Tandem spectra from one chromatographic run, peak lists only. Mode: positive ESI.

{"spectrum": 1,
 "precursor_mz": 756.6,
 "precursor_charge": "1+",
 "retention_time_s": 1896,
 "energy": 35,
 "mass": [737.6,685.6,652.4,615.2,600.6,587.5,585.2,518.5,514.0,500.2,496.1,478.5,329.1,269.2],
 "intensity": [203,258,126,541,999,131,207,112,216,576,713,326,219,132]}

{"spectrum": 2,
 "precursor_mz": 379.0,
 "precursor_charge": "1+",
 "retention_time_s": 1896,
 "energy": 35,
 "mass": [311.0,310.0],
 "intensity": [999,397]}

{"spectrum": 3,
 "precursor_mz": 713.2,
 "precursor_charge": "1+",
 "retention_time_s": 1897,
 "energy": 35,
 "mass": [361.1,353.0,346.2,331.1,328.1,303.2,260.2],
 "intensity": [999,99,31,38,52,29,35]}

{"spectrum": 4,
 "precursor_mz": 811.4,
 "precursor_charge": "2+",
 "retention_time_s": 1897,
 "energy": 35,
 "mass": [1222.6,1165.6,1164.8,1066.5,793.5,788.5,737.4,736.8,728.2,723.4,722.7,681.0,680.3,666.3],
 "intensity": [88,184,121,82,121,249,294,999,79,62,104,167,611,145]}

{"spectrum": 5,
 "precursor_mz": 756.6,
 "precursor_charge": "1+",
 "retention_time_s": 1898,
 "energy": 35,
 "mass": [738.2,720.4,675.3,661.0,580.0,573.5,556.5,536.3,512.2,500.4,499.8,496.7,496.1,478.5],
 "intensity": [999,159,540,739,191,203,370,210,163,661,294,602,655,355]}

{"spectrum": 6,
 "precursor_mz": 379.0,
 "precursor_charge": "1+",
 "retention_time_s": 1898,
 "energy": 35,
 "mass": [311.0,310.0],
 "intensity": [999,316]}

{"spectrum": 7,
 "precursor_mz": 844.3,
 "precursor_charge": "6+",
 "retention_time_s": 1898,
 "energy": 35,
 "mass": [1193.1,1085.5,991.6,972.9,951.7,923.5,910.8,903.5,895.2,877.6,814.3,741.9,715.4,685.5],
 "intensity": [151,888,279,314,127,102,75,209,999,168,752,538,122,167]}

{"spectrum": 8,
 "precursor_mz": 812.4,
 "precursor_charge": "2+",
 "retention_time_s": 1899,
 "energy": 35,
 "mass": [1223.5,1167.5,1166.5,1165.5,794.6,789.3,737.9,737.1,724.0,723.1,681.1,680.2,667.4,666.6],
 "intensity": [73,82,115,104,125,290,999,550,81,98,558,193,147,93]}

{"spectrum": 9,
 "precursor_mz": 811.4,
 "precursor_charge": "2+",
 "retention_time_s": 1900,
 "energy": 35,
 "mass": [1222.6,1165.5,1164.5,1066.4,995.4,794.0,793.3,788.4,737.9,736.9,722.8,680.5,679.8,666.5],
 "intensity": [73,139,62,65,48,71,82,160,50,999,158,454,132,160]}

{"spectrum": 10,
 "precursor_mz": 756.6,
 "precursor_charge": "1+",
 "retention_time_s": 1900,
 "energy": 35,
 "mass": [724.3,615.5,609.3,600.5,593.5,544.4,520.0,500.8,500.2,496.6,496.0,344.7,291.4,237.5],
 "intensity": [189,130,338,999,475,444,235,215,391,280,939,434,335,168]}

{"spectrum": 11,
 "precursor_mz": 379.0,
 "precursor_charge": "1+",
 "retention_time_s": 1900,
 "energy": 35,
 "mass": [311.0,310.0],
 "intensity": [999,314]}

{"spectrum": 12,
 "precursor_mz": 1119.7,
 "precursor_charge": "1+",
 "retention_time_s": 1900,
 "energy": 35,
 "mass": [1103.6,1092.1,1087.3,1000.8,957.5,812.2,795.1,787.0,779.3,487.2],
 "intensity": [315,418,368,237,999,368,428,173,547,203]}

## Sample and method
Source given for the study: Spinacia oleracea
Instrument: LTQ-FT (Thermo Fisher Scientific)
Sample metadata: cultivar: Wasesaradaakari; tissue: leaf; organism: Spinacia oleracea
Data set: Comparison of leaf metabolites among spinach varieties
